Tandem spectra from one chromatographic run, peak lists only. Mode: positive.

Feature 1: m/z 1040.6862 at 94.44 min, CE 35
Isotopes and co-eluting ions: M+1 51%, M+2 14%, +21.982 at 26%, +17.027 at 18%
355.977 | 13
454.390 | 13
458.177 | 9
481.538 | 9
503.717 | 20
554.296 | 19
572.958 | 10
596.222 | 9
627.540 | 29
649.167 | 11
667.713 | 8
670.557 | 16
672.496 | 9
687.594 | 9
688.468 | 24
689.361 | 12
698.876 | 13
699.655 | 9
702.602 | 16
776.517 | 9
796.371 | 24
798.800 | 11
810.425 | 17
826.859 | 13
863.472 | 10
879.810 | 27
908.401 | 12
909.978 | 32
922.561 | 13
943.742 | 12
952.307 | 19
956.245 | 9
1006.414 | 13
1021.062 | 17
1022.039 | 100
1022.879 | 63

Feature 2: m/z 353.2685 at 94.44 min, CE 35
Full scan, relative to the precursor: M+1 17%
132.861 | 2
135.162 | 4
137.139 | 2
144.872 | 2
147.093 | 1
149.137 | 2
151.010 | 1
163.046 | 3
165.184 | 1
187.122 | 2
207.183 | 1
211.206 | 1
215.172 | 3
219.280 | 3
228.945 | 1
237.182 | 1
243.220 | 33
245.158 | 2
261.294 | 100
263.103 | 6
279.205 | 9
282.975 | 3
297.131 | 4
312.196 | 4
317.348 | 8
335.285 | 66
344.935 | 2

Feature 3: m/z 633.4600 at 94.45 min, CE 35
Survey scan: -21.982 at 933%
242.185 | 4
278.276 | 29
291.052 | 5
292.278 | 23
305.161 | 2
309.331 | 26
319.183 | 4
320.177 | 4
323.272 | 89
335.186 | 4
337.200 | 100
337.845 | 1
349.223 | 4
351.403 | 31
363.245 | 36
377.253 | 7
449.242 | 2
462.353 | 1
466.480 | 1
502.359 | 1
520.290 | 8
524.853 | 2
547.963 | 3
562.596 | 1
577.134 | 2
587.072 | 2
597.068 | 1
605.782 | 3
615.550 | 20
616.403 | 4

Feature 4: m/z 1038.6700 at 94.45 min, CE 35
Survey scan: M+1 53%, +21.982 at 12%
352.295 | 4
355.969 | 6
370.140 | 6
433.472 | 4
441.397 | 9
483.384 | 9
552.215 | 5
554.231 | 4
566.308 | 4
578.353 | 5
584.402 | 6
651.490 | 7
665.390 | 5
667.911 | 5
669.490 | 35
672.599 | 8
677.294 | 5
685.348 | 10
687.562 | 26
695.600 | 11
701.599 | 6
764.033 | 4
778.358 | 7
788.119 | 5
794.690 | 5
796.494 | 5
800.510 | 4
812.489 | 5
826.553 | 11
905.697 | 4
923.678 | 5
925.585 | 5
933.640 | 5
1019.403 | 5
1020.159 | 11
1020.782 | 100

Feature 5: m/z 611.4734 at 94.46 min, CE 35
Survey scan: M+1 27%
289.194 | 6
317.340 | 2
328.076 | 3
335.323 | 2
341.274 | 2
357.199 | 4
398.278 | 26
399.355 | 1
404.977 | 5
411.494 | 2
412.165 | 21
413.351 | 17
420.420 | 1
426.288 | 82
427.352 | 100
440.376 | 71
441.377 | 76
452.077 | 1
454.859 | 12
473.263 | 3
501.436 | 3
508.582 | 5
519.533 | 5
552.255 | 4
557.157 | 3
591.618 | 1
593.223 | 3
594.326 | 14
595.173 | 3

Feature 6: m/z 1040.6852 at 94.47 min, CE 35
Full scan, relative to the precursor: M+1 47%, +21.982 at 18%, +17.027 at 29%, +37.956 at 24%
352.187 | 33
370.232 | 4
550.027 | 7
679.323 | 12
697.642 | 14
767.476 | 14
796.524 | 14
804.288 | 6
816.627 | 4
942.964 | 19
1021.885 | 100
1022.656 | 71

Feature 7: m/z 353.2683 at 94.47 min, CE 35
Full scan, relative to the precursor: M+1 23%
123.062 | 3
145.116 | 2
147.064 | 2
149.196 | 1
151.000 | 2
157.057 | 2
159.036 | 4
160.997 | 3
163.106 | 6
164.928 | 2
173.171 | 4
175.120 | 1
177.111 | 3
187.214 | 2
191.138 | 1
199.152 | 1
203.190 | 2
215.129 | 2
219.242 | 1
225.038 | 1
233.112 | 2
239.275 | 2
243.230 | 34
261.300 | 100
263.250 | 5
279.138 | 10
283.313 | 1
297.346 | 3
311.189 | 2
312.275 | 4
317.159 | 4
335.259 | 77
336.331 | 2

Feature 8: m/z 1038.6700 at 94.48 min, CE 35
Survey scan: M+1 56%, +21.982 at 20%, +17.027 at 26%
408.992 | 3
427.321 | 5
441.188 | 18
483.372 | 20
501.250 | 6
507.252 | 6
552.312 | 6
556.408 | 4
578.500 | 12
596.064 | 14
596.782 | 4
597.919 | 4
651.277 | 10
654.543 | 8
669.371 | 33
683.505 | 5
687.676 | 21
695.337 | 6
703.231 | 11
704.257 | 4
711.828 | 9
713.230 | 15
806.474 | 4
810.567 | 19
823.624 | 12
826.591 | 5
879.720 | 6
889.641 | 6
896.119 | 6
907.631 | 17
921.582 | 4
924.022 | 5
925.673 | 5
957.483 | 3
1019.604 | 10
1020.732 | 100

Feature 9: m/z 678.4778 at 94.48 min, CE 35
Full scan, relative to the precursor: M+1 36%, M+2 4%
220.954 | 1
255.206 | 1
264.990 | 2
278.837 | 1
291.341 | 4
308.965 | 4
317.313 | 2
335.092 | 2
353.117 | 1
378.842 | 3
397.196 | 2
423.131 | 2
469.384 | 1
474.385 | 1
485.248 | 1
495.422 | 1
528.998 | 1
529.601 | 2
535.376 | 4
573.027 | 2
573.683 | 1
593.225 | 1
606.951 | 1
617.207 | 3
622.126 | 1
632.592 | 2
660.287 | 6
661.308 | 100

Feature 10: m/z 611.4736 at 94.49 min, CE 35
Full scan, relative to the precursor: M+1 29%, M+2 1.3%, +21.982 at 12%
213.171 | 2
257.008 | 2
259.242 | 4
356.051 | 1
357.281 | 9
385.440 | 3
386.111 | 1
398.354 | 1
399.146 | 3
412.151 | 31
413.255 | 17
416.818 | 2
426.362 | 100
427.439 | 94
440.290 | 58
441.325 | 99
454.356 | 10
455.529 | 5
463.234 | 1
466.758 | 1
509.486 | 1
519.860 | 3
524.344 | 4
537.658 | 5
555.882 | 2
595.638 | 9
596.699 | 1
597.762 | 3
603.946 | 6

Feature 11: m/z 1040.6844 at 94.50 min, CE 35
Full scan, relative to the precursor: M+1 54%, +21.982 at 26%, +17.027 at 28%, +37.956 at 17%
308.803 | 14
409.349 | 6
443.205 | 13
483.309 | 23
554.948 | 18
573.751 | 40
579.444 | 77
582.648 | 18
598.348 | 30
600.432 | 11
617.280 | 18
670.300 | 43
688.256 | 12
695.592 | 21
707.715 | 14
778.751 | 22
812.815 | 32
840.467 | 26
891.649 | 42
909.586 | 100
1022.051 | 47

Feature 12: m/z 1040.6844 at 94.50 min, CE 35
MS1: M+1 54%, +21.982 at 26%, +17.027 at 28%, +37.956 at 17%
468.472 | 24
557.783 | 12
580.078 | 8
586.505 | 32
595.471 | 40
637.183 | 17
638.391 | 9
651.281 | 16
671.835 | 11
686.639 | 13
695.827 | 29
698.937 | 18
700.437 | 13
703.171 | 100
708.650 | 96
712.604 | 41
717.833 | 8
761.494 | 12
765.157 | 39
797.505 | 26
881.382 | 23
883.528 | 34
892.749 | 26
928.726 | 77
1005.842 | 21
1009.495 | 26
1013.448 | 36
1014.268 | 15
1023.499 | 82
1026.751 | 22

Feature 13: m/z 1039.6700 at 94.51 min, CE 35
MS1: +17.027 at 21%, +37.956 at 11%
357.347 | 7
395.203 | 7
503.476 | 9
531.996 | 3
553.088 | 5
556.290 | 5
572.491 | 6
580.350 | 6
581.544 | 8
584.534 | 3
589.430 | 5
598.071 | 5
599.512 | 15
665.194 | 6
669.507 | 15
670.432 | 11
678.600 | 7
681.747 | 10
686.576 | 8
687.529 | 7
688.431 | 16
696.552 | 4
793.594 | 7
809.423 | 3
824.716 | 7
878.059 | 6
878.679 | 3
880.542 | 3
908.768 | 11
910.740 | 9
926.641 | 8
975.543 | 5
981.242 | 6
1003.576 | 8
1021.629 | 100
1022.348 | 5

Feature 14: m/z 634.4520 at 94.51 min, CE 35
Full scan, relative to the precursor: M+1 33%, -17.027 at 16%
221.989 | 2
247.977 | 1
263.331 | 2
266.276 | 1
278.235 | 2
291.203 | 5
292.341 | 2
307.161 | 1
309.292 | 1
321.007 | 2
335.027 | 1
336.276 | 8
338.416 | 2
353.763 | 2
362.020 | 1
383.213 | 1
458.798 | 1
492.250 | 1
512.326 | 3
522.492 | 2
530.219 | 2
546.382 | 2
574.587 | 2
617.615 | 23
618.448 | 100

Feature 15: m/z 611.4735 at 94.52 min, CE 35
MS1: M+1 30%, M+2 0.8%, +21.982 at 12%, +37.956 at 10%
279.099 | 3
298.949 | 1
305.233 | 1
317.222 | 5
357.065 | 3
359.110 | 1
380.930 | 3
384.208 | 5
385.379 | 5
398.468 | 19
399.346 | 4
400.455 | 1
405.320 | 3
412.349 | 23
413.276 | 45
426.187 | 100
427.343 | 94
440.217 | 70
441.407 | 81
444.368 | 2
454.199 | 5
455.472 | 10
491.392 | 2
495.520 | 2
513.455 | 2
520.825 | 2
530.657 | 2
545.178 | 3
563.404 | 2
577.281 | 5
593.700 | 3
594.672 | 13
595.531 | 19

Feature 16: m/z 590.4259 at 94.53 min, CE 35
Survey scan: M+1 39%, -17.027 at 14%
177.039 | 1
291.303 | 7
335.188 | 1
378.651 | 2
447.136 | 5
485.217 | 1
555.013 | 3
573.326 | 100

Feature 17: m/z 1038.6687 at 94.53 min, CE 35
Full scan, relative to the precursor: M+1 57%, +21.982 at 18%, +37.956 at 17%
378.386 | 3
396.254 | 2
458.352 | 21
484.079 | 8
556.574 | 5
557.492 | 12
570.403 | 11
571.545 | 6
578.409 | 5
581.220 | 2
585.409 | 5
596.745 | 6
621.410 | 4
650.829 | 6
651.932 | 9
669.320 | 10
670.670 | 27
683.985 | 7
687.516 | 27
688.613 | 2
696.675 | 7
702.233 | 3
711.794 | 3
743.969 | 7
775.366 | 5
779.131 | 3
796.596 | 8
811.841 | 4
908.609 | 7
921.570 | 6
926.521 | 4
1003.361 | 12
1012.006 | 10
1020.324 | 4
1021.646 | 100

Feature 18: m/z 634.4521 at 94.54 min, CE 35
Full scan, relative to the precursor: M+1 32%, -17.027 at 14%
221.163 | 1
236.187 | 3
266.104 | 2
278.269 | 3
291.328 | 2
293.331 | 1
300.058 | 1
323.247 | 1
334.990 | 2
336.193 | 2
341.166 | 1
349.348 | 2
363.193 | 1
367.172 | 1
404.417 | 2
424.495 | 2
441.519 | 2
486.452 | 1
492.280 | 2
507.416 | 1
512.380 | 1
529.807 | 2
530.635 | 2
571.295 | 1
573.472 | 2
574.414 | 4
617.337 | 28
618.338 | 100

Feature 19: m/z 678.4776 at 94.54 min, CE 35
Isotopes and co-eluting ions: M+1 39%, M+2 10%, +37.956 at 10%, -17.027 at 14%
237.204 | 2
279.274 | 1
291.336 | 10
305.129 | 2
309.305 | 2
317.171 | 3
335.161 | 12
353.303 | 2
379.001 | 1
423.159 | 2
425.376 | 2
449.306 | 1
466.693 | 2
491.570 | 1
495.252 | 1
511.788 | 1
535.068 | 1
569.628 | 1
573.158 | 4
580.759 | 1
617.480 | 2
640.253 | 1
648.058 | 1
659.831 | 3
660.692 | 9
661.373 | 100
663.383 | 1

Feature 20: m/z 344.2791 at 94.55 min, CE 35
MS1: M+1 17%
100.050 | 2
105.946 | 58
140.925 | 3
176.110 | 1
193.019 | 2
211.211 | 1
212.934 | 7
295.146 | 1
298.320 | 9
302.909 | 3
308.257 | 2
313.341 | 1
326.257 | 100
327.319 | 14
335.852 | 5

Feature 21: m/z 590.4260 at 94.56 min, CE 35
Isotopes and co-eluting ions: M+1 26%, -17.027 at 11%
255.094 | 1
291.211 | 5
335.142 | 2
447.162 | 3
485.194 | 2
528.989 | 1
571.532 | 2
573.234 | 100

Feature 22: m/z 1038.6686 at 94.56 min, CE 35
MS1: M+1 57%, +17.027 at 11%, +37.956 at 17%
456.301 | 6
469.872 | 11
483.159 | 49
484.179 | 9
520.434 | 11
553.189 | 3
556.076 | 8
557.044 | 26
572.246 | 11
583.255 | 7
584.538 | 8
652.171 | 4
659.868 | 13
669.536 | 63
670.676 | 22
685.675 | 27
686.685 | 9
687.407 | 47
694.474 | 53
695.546 | 6
696.298 | 33
702.427 | 14
707.772 | 36
825.534 | 13
827.499 | 32
861.726 | 10
890.635 | 9
908.392 | 16
910.733 | 46
923.700 | 6
952.803 | 11
975.383 | 16
995.440 | 8
1016.945 | 17
1021.671 | 100

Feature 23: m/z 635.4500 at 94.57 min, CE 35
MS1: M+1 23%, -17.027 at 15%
255.068 | 2
265.165 | 1
286.271 | 1
289.208 | 3
291.197 | 2
335.220 | 3
336.367 | 2
337.248 | 3
338.396 | 3
380.015 | 1
398.275 | 5
404.936 | 1
412.971 | 4
431.361 | 3
485.861 | 1
488.114 | 1
492.258 | 8
518.503 | 1
519.542 | 1
521.121 | 1
530.119 | 4
574.333 | 7
577.667 | 2
585.997 | 1
617.322 | 13
618.448 | 100

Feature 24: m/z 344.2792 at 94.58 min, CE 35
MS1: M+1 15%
106.021 | 54
165.009 | 1
210.934 | 2
213.068 | 6
234.243 | 2
256.102 | 5
298.163 | 9
302.672 | 1
313.090 | 11
326.267 | 100
327.048 | 12

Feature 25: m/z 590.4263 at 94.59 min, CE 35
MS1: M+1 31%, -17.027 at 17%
177.118 | 1
279.204 | 1
291.241 | 6
309.105 | 1
335.154 | 2
378.824 | 2
447.191 | 5
485.184 | 4
555.282 | 1
572.038 | 1
573.363 | 100

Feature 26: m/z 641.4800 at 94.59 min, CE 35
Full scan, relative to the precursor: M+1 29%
204.764 | 3
267.216 | 8
315.389 | 5
327.295 | 7
331.235 | 9
340.276 | 4
344.895 | 26
388.112 | 3
414.860 | 4
426.335 | 100
443.126 | 18
453.455 | 8
454.170 | 6
468.837 | 3
488.716 | 21
510.258 | 7
520.253 | 12
527.562 | 10
533.369 | 10
547.357 | 6
567.659 | 16
568.337 | 12
581.792 | 5
583.340 | 22
585.341 | 3
592.662 | 10
598.550 | 19
622.972 | 29
624.022 | 18

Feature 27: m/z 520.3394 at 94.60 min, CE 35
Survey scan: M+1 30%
166.038 | 2
184.000 | 24
185.154 | 2
288.326 | 1
338.879 | 2
342.154 | 2
372.319 | 1
374.160 | 2
389.135 | 1
493.304 | 2
502.452 | 84
503.506 | 100
504.610 | 3
511.304 | 2

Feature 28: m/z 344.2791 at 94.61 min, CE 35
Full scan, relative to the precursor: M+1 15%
105.906 | 48
153.071 | 2
213.000 | 7
288.177 | 4
295.278 | 5
296.752 | 5
312.282 | 4
313.260 | 1
326.293 | 100
327.358 | 24
335.332 | 8

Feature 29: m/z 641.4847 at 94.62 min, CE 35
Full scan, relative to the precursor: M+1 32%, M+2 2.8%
228.986 | 7
233.083 | 4
275.196 | 2
327.093 | 2
355.320 | 3
372.732 | 11
387.429 | 6
388.362 | 5
389.253 | 15
394.660 | 3
399.441 | 10
405.251 | 6
426.404 | 100
440.420 | 8
442.493 | 4
443.510 | 5
454.297 | 8
459.177 | 2
462.082 | 8
495.664 | 4
506.425 | 3
512.909 | 5
520.807 | 7
529.554 | 9
531.285 | 4
578.225 | 2
581.519 | 3
582.262 | 4
587.276 | 2
593.902 | 5
595.479 | 7
605.394 | 16
606.907 | 7
610.201 | 10
622.691 | 6
623.539 | 8

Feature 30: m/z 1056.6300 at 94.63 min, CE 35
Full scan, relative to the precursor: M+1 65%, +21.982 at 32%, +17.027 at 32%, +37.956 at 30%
422.324 | 5
471.747 | 10
480.972 | 6
500.717 | 5
524.249 | 12
540.356 | 27
587.399 | 24
598.461 | 9
604.235 | 54
616.519 | 7
677.133 | 4
681.088 | 37
697.445 | 8
705.130 | 6
719.477 | 81
740.683 | 28
812.436 | 19
830.867 | 9
837.153 | 12
903.761 | 12
925.334 | 22
926.092 | 16
943.234 | 9
966.831 | 4
969.733 | 13
992.476 | 78
1010.593 | 23
1011.516 | 7
1020.955 | 6
1038.611 | 100

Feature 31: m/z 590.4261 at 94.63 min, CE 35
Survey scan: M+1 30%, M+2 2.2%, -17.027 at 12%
291.161 | 2
306.273 | 1
335.062 | 2
434.459 | 1
447.169 | 6
485.394 | 2
554.945 | 1
573.288 | 100
574.346 | 37

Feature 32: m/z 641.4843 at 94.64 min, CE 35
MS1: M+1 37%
237.097 | 3
250.162 | 3
271.308 | 3
284.338 | 2
333.140 | 2
341.340 | 2
390.254 | 4
414.720 | 1
426.211 | 100
453.691 | 2
454.343 | 12
466.790 | 1
474.479 | 2
494.053 | 2
508.982 | 1
511.315 | 2
528.577 | 1
542.261 | 4
545.387 | 2
566.422 | 2
568.548 | 5
583.376 | 3
595.177 | 1
600.421 | 5
614.637 | 5
623.353 | 22
624.525 | 6

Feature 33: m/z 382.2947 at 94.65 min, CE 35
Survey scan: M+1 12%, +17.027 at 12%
118.993 | 6
120.052 | 36
230.110 | 5
245.276 | 29
255.185 | 4
262.981 | 45
266.288 | 2
269.084 | 16
270.244 | 3
271.157 | 2
298.715 | 7
333.076 | 5
340.197 | 6
340.836 | 6
346.418 | 37
363.736 | 10
364.437 | 100
365.232 | 2
373.749 | 15

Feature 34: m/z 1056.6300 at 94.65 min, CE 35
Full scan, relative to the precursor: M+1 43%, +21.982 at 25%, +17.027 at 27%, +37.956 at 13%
324.162 | 38
479.464 | 11
542.355 | 33
552.379 | 20
563.075 | 12
570.405 | 28
616.172 | 8
685.536 | 21
719.650 | 100
784.323 | 28
812.489 | 29
828.898 | 16
830.369 | 38
844.716 | 36
941.942 | 16
943.297 | 96
944.080 | 28
992.450 | 41
1010.869 | 17
1038.839 | 70

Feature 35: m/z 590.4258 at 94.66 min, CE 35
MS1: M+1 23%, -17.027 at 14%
265.119 | 1
291.261 | 4
334.887 | 2
447.224 | 3
485.352 | 2
529.408 | 1
555.341 | 2
573.301 | 100
574.305 | 37

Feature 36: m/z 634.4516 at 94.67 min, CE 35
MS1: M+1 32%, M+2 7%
291.280 | 3
309.307 | 1
323.400 | 2
335.089 | 4
353.074 | 1
491.240 | 1
529.290 | 3
572.681 | 1
573.472 | 2
599.161 | 1
617.311 | 100
617.957 | 1

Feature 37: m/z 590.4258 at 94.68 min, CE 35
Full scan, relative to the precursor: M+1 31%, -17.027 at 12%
221.018 | 1
235.148 | 1
291.269 | 5
323.022 | 1
379.223 | 1
447.207 | 4
467.312 | 1
555.322 | 1
573.274 | 100
574.324 | 40

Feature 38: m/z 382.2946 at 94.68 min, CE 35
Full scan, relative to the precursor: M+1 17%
119.953 | 25
138.179 | 1
185.174 | 1
190.145 | 2
200.999 | 3
245.166 | 8
250.974 | 1
263.109 | 16
284.079 | 2
298.195 | 7
311.162 | 3
312.337 | 4
318.375 | 2
336.328 | 15
346.157 | 11
351.124 | 5
364.252 | 100
365.223 | 3

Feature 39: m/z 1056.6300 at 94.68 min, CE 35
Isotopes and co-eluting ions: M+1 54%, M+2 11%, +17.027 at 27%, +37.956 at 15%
394.025 | 5
441.355 | 4
474.548 | 4
475.295 | 5
552.416 | 4
582.313 | 7
586.172 | 7
596.602 | 4
655.695 | 10
667.053 | 4
678.992 | 8
701.239 | 6
704.521 | 4
705.400 | 19
713.463 | 7
715.657 | 10
719.464 | 61
723.529 | 8
808.285 | 4
812.427 | 22
828.574 | 6
830.494 | 6
897.666 | 8
907.435 | 6
925.308 | 19
935.496 | 6
941.563 | 6
943.426 | 26
957.509 | 7
974.496 | 9
992.681 | 42
1010.692 | 6
1011.646 | 5
1020.508 | 8
1038.520 | 100
1039.269 | 7

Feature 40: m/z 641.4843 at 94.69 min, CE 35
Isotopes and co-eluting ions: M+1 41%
238.013 | 11
246.149 | 12
322.035 | 20
373.210 | 23
391.137 | 18
398.154 | 11
426.724 | 100
427.444 | 31
439.780 | 6
454.167 | 23
482.739 | 10
517.412 | 13
552.559 | 8
573.624 | 17
579.663 | 10
605.847 | 16
611.132 | 10
624.365 | 64
625.367 | 22

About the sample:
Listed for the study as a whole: food metagenome, blank sample
Instrument: LTQ-FT (Thermo Fisher Scientific)
Sample: organism: food metagenome; food: Natto
Project: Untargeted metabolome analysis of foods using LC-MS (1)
